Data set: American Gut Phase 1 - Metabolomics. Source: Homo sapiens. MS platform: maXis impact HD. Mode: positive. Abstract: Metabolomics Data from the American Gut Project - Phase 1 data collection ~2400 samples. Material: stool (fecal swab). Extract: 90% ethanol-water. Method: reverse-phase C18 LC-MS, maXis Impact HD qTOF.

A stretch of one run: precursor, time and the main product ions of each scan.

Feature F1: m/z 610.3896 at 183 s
608.3856 999
591.3550 667
133.0847 376
89.0585 368
592.3561 157
177.1129 101
610.3842 80
87.0424 68
309.1907 59
402.2523 49
594.3585 48
547.3407 47
221.1388 45
131.0708 42
593.3582 37
416.9416 28
243.0957 28
529.2634 28
346.1888 27
219.1267 25
573.3418 25
591.9767 25

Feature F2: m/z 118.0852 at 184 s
118.0853 999
92.9478 54

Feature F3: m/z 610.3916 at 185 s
608.3856 999
591.3569 462
133.0847 342
89.0589 286
177.1131 114
592.3610 104
610.3876 83
593.3623 63
221.1313 54
309.1919 50
90.0620 42
265.1613 40
131.0687 36
503.3116 24
464.8071 23
547.2452 23
594.3927 22
353.2519 21
608.2715 21
558.0037 20
524.4253 20
118.0634 19

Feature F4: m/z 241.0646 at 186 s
241.0649 999
137.9676 114
181.0451 114
175.1486 99
181.0247 93
134.0879 69
85.0988 66
181.1237 57
174.0395 54

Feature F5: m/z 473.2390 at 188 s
473.2374 999
255.0997 168
131.1245 152
457.2653 134
458.2589 123
131.0688 113
223.0731 113
297.1100 113
165.0151 84
326.7517 84
283.0950 81
427.0996 81
157.1066 79
385.1785 76
412.2668 76
264.1624 71
131.0017 66
87.0422 63
114.1009 63
375.2142 63
431.7987 63
430.0642 60

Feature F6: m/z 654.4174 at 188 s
652.4133 999
89.0577 468
635.3870 417
133.0852 344
177.1123 155
636.3934 114
637.3757 64
131.0671 59
182.0875 38
239.1489 36
644.1482 36
87.0439 35
652.2835 35
135.1025 34
147.1121 33
459.2861 32
265.1596 31
354.2089 31
567.9381 28
251.0394 27
412.9224 27
547.3235 27

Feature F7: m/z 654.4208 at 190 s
652.4130 999
133.0846 441
89.0578 407
635.3825 348
177.1046 188
175.1017 127
654.4238 120
263.0729 93
297.1281 90
353.2186 84
430.8559 81
362.0538 79
579.1098 72
652.3599 72
119.0653 66
506.3814 63
453.0658 61
186.9680 59
482.0279 59
608.7560 56
652.2811 56
309.1923 54

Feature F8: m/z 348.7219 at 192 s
89.0582 999
133.0848 516
340.2100 404
177.1130 380
155.0964 189
265.1781 171
146.0991 147
347.1724 133
305.2270 130
227.0984 106
315.1729 106
165.0591 103
207.0759 103
102.0657 100
162.1361 100
199.1224 100
177.0475 85
287.0998 85
281.8304 80
255.0622 74
229.1282 71
347.1301 68

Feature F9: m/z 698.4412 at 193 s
696.4343 999
679.4150 525
89.0588 469
133.0837 265
177.1119 185
355.2261 132
698.4464 127
265.1642 98
242.9753 95
298.9821 80
214.8951 77
443.0237 77
616.9393 72
696.3638 66
379.7879 64
485.2719 64
353.2092 61
158.0972 58
175.0919 58
256.1582 58
367.1477 58
219.1214 56

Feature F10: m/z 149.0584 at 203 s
149.0565 999
105.0333 315
106.0349 114
132.0042 108
136.0694 66
125.9637 48

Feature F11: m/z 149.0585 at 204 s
149.0576 999
105.0339 309
118.9953 75
125.0318 66
77.0367 57
126.9675 53
130.0870 53
106.9910 49

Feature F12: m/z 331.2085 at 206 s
331.2093 999
329.1902 110
259.1208 57
329.1502 37
257.1782 32
298.8663 32
109.1453 28
256.1019 27
204.0831 26
279.1060 25
263.0508 24
278.1359 24
253.1427 23
257.1106 23
210.1208 23
123.0073 21
177.1129 21
197.0209 18
107.0819 18
180.9886 18
270.1523 18
272.0611 16

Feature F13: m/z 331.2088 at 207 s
331.2077 999
257.1075 143
259.1201 138
162.8730 66
329.1911 66
261.0235 65
93.0693 55
191.0804 55
274.1085 55
329.1436 52
137.0149 50
227.2002 48
258.1161 43
252.9409 40
256.0913 40
126.9701 37
123.1150 35
285.9771 35
166.9780 33

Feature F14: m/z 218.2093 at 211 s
218.2111 999
199.1862 93
148.0494 85
161.0906 66
153.0355 58
156.1724 54
194.9391 47
195.0169 47
200.1381 37
200.1951 35
216.2033 35

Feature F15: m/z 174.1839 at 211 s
174.1848 999
156.1771 189
90.8900 130
132.0049 113
140.9506 61
137.1330 52
151.9353 49
131.9277 42

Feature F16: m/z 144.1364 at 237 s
144.1371 999
122.0187 161
97.1042 123
98.9711 105
111.0177 105
88.0733 53

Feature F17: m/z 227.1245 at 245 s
227.1242 999
161.9678 123
162.0108 100
190.9577 98
185.9614 92
101.9387 83
152.9001 80
85.0634 77
166.9760 69
191.1044 66
209.1480 63
115.9541 60
205.0039 60
181.1158 57
221.8857 55

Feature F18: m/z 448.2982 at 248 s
448.2970 999
428.3178 369
167.8887 179
321.0501 130
193.1344 127
149.0229 116
429.0964 116
193.0521 113
415.3369 109
332.8996 102
410.0234 102
210.9201 95
301.1614 95
179.0126 92
272.2198 92
209.0919 88
382.9510 84
328.0550 81
388.1504 81
140.1039 77
336.2363 77
378.1798 77

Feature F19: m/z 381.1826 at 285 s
381.1862 999
121.1035 322
161.1328 125
321.1693 104
323.1959 104
122.1030 84
323.1521 84
285.0765 68
87.0406 57
281.1222 57
379.1687 54
224.9237 52
261.1374 52
263.0308 52
323.2318 52
363.1624 52
177.9234 50
204.9334 50
181.1244 48
276.1692 48
291.1799 45
320.1412 45

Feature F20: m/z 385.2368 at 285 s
385.2325 999
231.1360 226
383.1559 220
213.1285 209
367.2238 166
161.0914 155
383.1881 118
252.1468 93
271.1728 93
165.0681 91
314.8787 87
239.1430 77
106.0072 75
179.0807 75
181.1458 73
279.2058 70
212.0187 68
233.1443 68
109.0636 66
131.0469 66
269.1511 66
343.0183 66

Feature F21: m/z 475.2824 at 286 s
475.2845 999
429.2847 304
267.9869 134
340.6776 134
371.2447 114
427.2523 104
339.1294 95
195.9716 91
228.9603 88
198.1344 85
222.9419 78
353.9914 78
119.0837 72
339.0547 72
133.1028 69
214.1195 69
253.1885 69
473.1907 65
273.9854 62
179.1027 59
439.2503 59
390.2438 55

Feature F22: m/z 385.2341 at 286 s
385.2389 999
181.1208 170
213.1415 165
213.1273 152
383.2022 139
121.1040 133
367.2373 130
147.0819 120
131.0833 109
349.2153 107
143.0833 104
195.1392 101
323.1494 101
161.0869 96
81.0692 93
188.0600 93
383.1736 93
159.1179 91
187.1054 91
180.0893 83
225.1331 80
337.2430 80

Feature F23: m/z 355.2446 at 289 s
355.2408 999
313.2162 81
294.0819 65
208.1198 63
326.8459 61
145.1095 59
351.0229 53
307.2781 49
249.0486 47
304.1150 47
315.1478 42
117.0708 36
119.0871 32
311.1304 32

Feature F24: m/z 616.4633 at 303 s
616.4668 999
245.9361 529
274.9318 350
247.9292 331
269.9336 312
267.9393 282
246.9203 269
289.9434 266
599.4368 261
331.9536 258
117.0889 247
228.9089 236
243.9405 228
475.9930 228
175.1331 215
393.9650 215
540.0117 187
229.9289 182
244.9244 168
248.9167 168
558.0174 152
311.9447 149

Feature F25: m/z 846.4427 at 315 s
415.2146 999
437.1925 882
119.0826 594
416.2206 313
432.2429 262
281.1356 232
417.2245 173
433.2361 161
121.0922 115
631.2819 89
831.8700 87
323.0689 82
129.0561 76
632.2953 74
475.2825 71
428.2192 69
442.1524 69
744.9392 69
586.3054 66
631.3893 66
788.0184 66
543.2622 64

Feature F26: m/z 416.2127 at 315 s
119.0843 999
135.0789 249
120.0860 52
91.0524 32
133.0647 31
117.0668 29
107.0796 27
357.1489 25
281.1390 24
115.0854 24
109.0280 22
355.1279 21
85.0274 20
377.1367 20
127.0345 19
319.0579 19
136.0845 18
221.1542 18
117.1328 17
175.1498 17
121.0894 16
137.0833 16

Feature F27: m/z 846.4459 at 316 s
437.1910 999
415.2133 936
119.0840 510
432.2339 389
135.0800 299
281.1368 214
438.2010 160
433.2456 148
154.0815 124
807.2887 100
153.0444 91
125.0198 87
751.3503 87
120.0886 85
405.1677 78
435.2787 75
512.2629 75
532.7396 75
98.9805 72
485.2732 69
208.1107 66
434.2437 66

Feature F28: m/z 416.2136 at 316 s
119.0841 999
120.0905 102
281.1322 96
135.0784 83
391.1539 56
221.1542 47
147.0633 41
179.1395 37
277.0020 37
137.0849 36
285.2102 32
398.8699 31
390.1953 30
146.9234 26
277.1047 26
333.7821 26
99.0394 24
133.0605 24
161.1310 23
80.9475 23
392.1645 23
87.0364 22

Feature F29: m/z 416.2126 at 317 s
119.0842 999
135.0797 113
107.0858 98
120.0883 96
129.0542 65
337.1203 51
357.2173 49
176.9955 45
297.2122 40
409.1556 40
131.0774 38
375.1633 38
416.2124 38
183.0331 36
380.2865 36
389.1686 35
111.0799 32
271.0283 32
97.0975 31
250.0666 31
358.1551 30
115.0539 29

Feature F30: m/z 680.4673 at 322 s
680.4695 999
357.1479 259
335.1592 164
657.1910 117
353.1878 85
133.0516 81
361.1493 75
129.0913 73
164.1133 69
661.4384 69
371.1595 65
522.2662 65
627.3389 65
535.2648 61
225.0614 57
618.9280 57
678.4019 55
243.0876 51
650.8818 51
370.1560 49
678.2799 49
469.2790 47

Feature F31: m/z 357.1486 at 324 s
357.1454 999
109.0995 123
339.2613 104
355.3247 98
165.0653 79
173.0654 79
140.0679 66
175.1223 66
285.0624 63
243.2153 57
338.2260 57
333.1790 51

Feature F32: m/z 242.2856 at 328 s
123.1156 999
181.1613 966
183.1718 838
223.1725 677

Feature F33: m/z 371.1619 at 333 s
371.1637 999
165.0861 79
298.8758 74
351.1174 74
127.1102 71
300.0487 71
369.1022 65
297.3585 60
369.2716 60
167.0188 49
356.3571 46

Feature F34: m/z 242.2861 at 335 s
85.1002 999
186.2269 650
85.0875 523
85.0594 476
86.1059 412
155.1423 301
216.2289 285
93.0692 269
214.0860 269

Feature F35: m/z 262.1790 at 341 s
262.1819 999
244.1705 464
229.1428 437
245.1670 108
121.0991 96
173.0838 90
89.0597 84
130.0719 84
134.0560 84
171.1185 84
244.1268 84
245.1487 75
230.1319 69
215.0426 63
220.0553 57
231.1502 57
196.1092 54
171.0726 48

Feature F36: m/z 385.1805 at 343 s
385.1786 999
297.0234 104
255.1465 93
85.0924 90
355.0674 87
171.0107 79
240.9753 76
241.0544 70
339.8472 65
342.2220 62
294.0863 56
383.2588 56
181.0840 53
343.2091 53
205.8903 51
205.1926 45
351.0259 45

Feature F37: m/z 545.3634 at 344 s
545.3643 999
144.0933 93
203.1763 91
167.0119 85
93.0672 83
378.4191 69
285.1419 61
208.0132 59
227.1632 59
371.1606 59
379.1642 56
449.1137 56
298.2406 53
499.2144 53
406.2802 51
499.0433 51
117.0657 45
479.1067 45
485.2255 45

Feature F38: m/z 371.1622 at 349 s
371.1608 999
237.1652 121
145.0611 94
147.0771 91
164.1180 85
229.9342 82
280.2352 82
228.9838 79
203.1423 76
210.9487 73
253.1015 70
289.1102 70
295.1849 70
172.1373 67
369.1789 58
179.1102 48

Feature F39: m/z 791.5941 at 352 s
791.6010 999
773.5591 678
117.0908 641
118.0935 518
532.3367 505
291.1577 444
157.1270 407
171.1169 407
176.1346 407
434.2067 407
286.1982 394
726.3301 382
229.1503 358
186.1345 345
371.1572 345
726.9811 345
175.1199 333
787.4694 333
233.1679 321
245.1269 321
353.2371 321
709.3376 321

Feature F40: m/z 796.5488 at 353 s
796.5467 999
775.5660 81
452.2014 72
688.0475 72
131.0829 63
794.9775 63
247.0839 61
468.9931 61
793.5947 55
358.1490 52
488.0480 52
180.9531 50
341.2483 50
490.2115 50
506.3308 50
660.3781 48
745.3821 48
205.0297 46
299.1984 46
371.1600 46
686.1194 46
349.0794 44

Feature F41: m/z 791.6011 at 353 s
117.0883 999
773.5577 259
175.1278 203
113.0620 182
231.1178 177
291.2095 172
475.1540 167
160.0821 162
735.3392 162
95.0826 157
173.1131 157
397.2287 157
115.9519 152
678.0823 147
233.1765 142
353.2484 142
662.2656 142
169.0294 127
772.0342 127
789.3502 127
253.1893 122
539.0257 122

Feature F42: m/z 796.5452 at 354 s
796.5487 999
792.5518 197
793.4340 126
371.1577 120
793.3912 109
704.0652 101
251.1379 96
555.3026 96
188.0693 90
193.1130 87
793.4966 87
213.1300 82
375.2218 82
161.1197 79
735.3785 76
743.4371 76
274.2145 68
716.3072 68
246.1313 66
439.2326 66
793.5686 66
348.2285 63

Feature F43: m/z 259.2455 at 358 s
230.2463 999
259.2443 555
240.2319 414
212.2350 182
231.2496 137
241.2360 100
253.1197 100
85.1005 76
173.8858 61
232.2487 61
214.2412 50
207.1358 45
213.2321 45
256.1302 41
242.2267 39
86.0599 35
230.8729 33
194.9076 32

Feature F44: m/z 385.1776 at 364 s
385.1778 999
197.0355 118
133.0633 115
130.0829 105
323.0631 102
342.2230 89
233.1946 83
151.1140 76
383.1688 67
383.2558 67
366.1777 64
281.0935 57
383.3211 51

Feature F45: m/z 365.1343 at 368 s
365.1393 999
235.1384 130
244.1134 116
104.9973 113
149.0208 113
233.2290 96
363.2016 89
131.0787 82
242.2096 75
263.1247 75
185.0907 68
307.1819 68
193.0113 62
258.1412 62
273.1908 62
183.0984 55

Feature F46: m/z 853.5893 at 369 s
853.5915 999
851.6364 52
652.3036 44
793.3687 44
172.1079 40
849.6224 40
173.0938 39
677.3660 38
147.0840 37
186.1424 37
374.7555 37
850.6448 36
420.3476 34
806.1436 33
514.2025 32
331.2471 31
434.1933 31
175.1456 30
199.1329 30
353.0237 30
385.2632 30
554.3385 30

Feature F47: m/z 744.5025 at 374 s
177.1137 999
133.0847 995
89.0584 701
247.2044 478
291.2334 355
331.1723 350
165.0899 303
147.0784 289
256.1596 289
175.0957 260
240.1251 251
385.0639 227
385.1877 208
381.9687 194
736.9882 189
221.1417 185
419.2887 185
472.2988 185
599.8840 185
134.0679 170
243.1454 170
134.0895 166

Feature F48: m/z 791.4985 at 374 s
789.0369 999
791.5021 729
788.5265 686
789.5318 540
133.0862 511
89.0584 472
291.2234 394
147.0798 317
177.1102 300
243.1528 296
353.2227 296
247.2004 223
670.3774 223
232.1277 214
451.2336 210
780.4960 197
789.4377 197
788.9688 193
159.1152 184
188.1099 184
211.1328 180
201.0500 167

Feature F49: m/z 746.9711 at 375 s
744.4994 999
746.9774 860
744.9929 664
133.0859 588
89.0569 360
177.1053 269
221.1366 244
735.9925 221
247.2027 208
175.0946 201
87.0423 196
124.0756 180
85.0999 173
144.0782 173
738.4612 171
736.4877 166
203.1194 146
736.9947 144
265.1665 135
291.2291 132
738.9761 128
121.0606 123

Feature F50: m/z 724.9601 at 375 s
724.9567 999
722.9854 963
722.4861 933
133.0860 825
89.0585 536
177.1122 439
144.0794 240
713.9695 240
247.2018 237
407.2044 235
722.9413 193
721.3872 166
146.0982 160
716.9468 149
435.2313 144
85.0996 138
283.1719 135
122.0643 132
495.2468 132
147.0790 130
219.1325 130
692.1219 127

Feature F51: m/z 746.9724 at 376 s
746.9727 999
744.4993 713
744.9971 628
89.0574 586
133.0851 490
227.1999 225
736.4854 199
166.0880 182
177.1130 146
735.9674 146
291.2317 136
243.1498 132
124.0805 122
199.1197 122
247.1998 120
80.0523 113
265.1604 113
228.2034 111
168.1052 109
726.9468 103
738.4599 93
407.1984 89

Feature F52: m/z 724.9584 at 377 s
722.4882 999
724.9611 702
722.9827 653
133.0869 578
89.0579 480
291.2276 403
177.1134 369
713.9774 333
247.2077 302
221.1496 253
121.0624 217
716.9446 175
248.2091 173
165.0929 168
124.0832 152
714.4783 147
87.0484 142
131.0712 134
85.0989 132
723.4050 132
714.4228 126
117.0869 121

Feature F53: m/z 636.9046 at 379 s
636.9052 999
133.0848 627
634.9225 622
89.0583 559
634.4338 517
144.0789 395
579.3142 335
177.1092 308
626.4254 266
625.9282 182
147.0788 174
459.2783 169
377.2767 161
155.0986 155
407.2046 153
221.1373 148
317.2457 148
333.2373 148
188.1130 145
519.2957 145
243.1160 142
520.2868 140

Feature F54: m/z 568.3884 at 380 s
227.1989 999
89.0581 588
559.8740 336
562.3589 304
177.1088 272
566.3002 272
291.2290 269
499.2803 252
565.3141 240
496.8111 235
127.1452 220
221.1421 220
210.1142 209
562.8569 209
133.0809 194
147.0788 182
565.2855 174
451.2198 151
289.1918 148
355.2314 148
355.7295 148
253.1449 145

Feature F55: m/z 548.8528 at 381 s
548.8502 999
133.0852 747
121.0647 704
247.2066 683
411.2710 654
471.2938 639
89.0594 560
431.2871 525
538.3624 510
537.8585 503
165.0936 467
477.7691 453
547.2893 446
135.1160 417
166.0918 417
231.2083 417
540.3279 402
547.3307 388
177.1121 381
333.2140 374
409.2931 367
487.3203 345

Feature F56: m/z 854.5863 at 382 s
854.5925 999
133.0870 469
291.2306 413
247.2055 354
851.5644 264
175.0979 205
121.0624 197
178.1142 170
87.0421 155
852.5590 141
335.2574 125
839.5526 123
191.1115 115
837.5449 107
297.1681 96
678.3876 96
839.6562 91
479.2704 88
507.3174 88
852.4563 85
853.0233 85
288.1194 83

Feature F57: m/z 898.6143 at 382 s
898.6198 999
133.0849 325
247.2097 257
291.2376 188
177.1287 145
895.4759 145
177.1111 128
895.5948 120
896.4688 112
483.0582 109
175.0959 101
163.1114 98
211.1405 93
427.2551 93
777.4105 93
684.3903 90
817.4584 90
161.1363 87
365.2477 87
208.1491 85
876.7897 85
170.9971 82

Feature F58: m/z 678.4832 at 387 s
678.4843 999
133.0830 539
247.2041 439
661.4570 253
675.4551 218
89.0584 195
291.2317 169
675.3673 169
292.2343 152
175.0983 135
317.1657 132
219.1234 129
273.2191 129
562.8140 115
432.7757 112
193.1242 109
147.0768 106
672.4206 106
135.0788 103
165.0927 103
166.1023 95
105.0670 92

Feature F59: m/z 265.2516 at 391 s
265.2498 999
247.2419 224
109.0980 141
83.0839 134
177.1624 118
209.1901 87
81.0688 85
137.1376 85
178.1599 80
78.0412 73
85.0995 71
125.0910 68
123.1152 61
135.1138 59
149.1325 59
97.0997 54
227.1183 54
97.0661 52
139.1104 52
218.2130 52
121.1021 47
178.0750 47

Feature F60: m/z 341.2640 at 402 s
341.2646 999
109.0994 97
135.1138 93
125.8544 90
287.2689 67
321.0477 67
87.0441 65
121.0961 65
203.1862 63
91.0506 61
86.0553 55
81.0673 53
151.1389 53
240.2284 50
287.2435 50
263.1481 48
282.8811 48
107.0853 46
95.0134 44
147.1167 44
216.0886 44
324.2938 44

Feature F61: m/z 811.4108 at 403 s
811.4139 999
751.4020 164
809.4485 160
691.3693 139
753.3942 137
184.0730 107
511.3127 102
571.3095 100
310.2580 98
752.3878 94
633.0117 82
212.1545 74
451.2812 70
120.0892 68
512.3013 68
675.7950 65
119.0849 63
631.3520 61
774.0298 61
321.2336 59
690.4062 59
692.3910 57

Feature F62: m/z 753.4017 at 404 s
753.4033 999
751.5116 321
751.4236 253
693.3943 187
633.3697 107
639.2959 95
285.1697 93
573.3377 91
159.0462 89
445.2889 80
629.3690 80
179.1430 76
327.0961 72
574.3441 72
589.8623 72
215.1572 70
189.1414 68
177.1125 66
563.5130 66
648.3799 66
175.1476 64
82.0256 62

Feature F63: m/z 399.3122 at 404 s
399.3108 999
133.9695 107
205.2044 75
109.0944 64
113.9643 64
358.9890 58
329.1858 53
270.9146 49
187.0220 42
245.9407 42
383.2032 40
397.3116 38
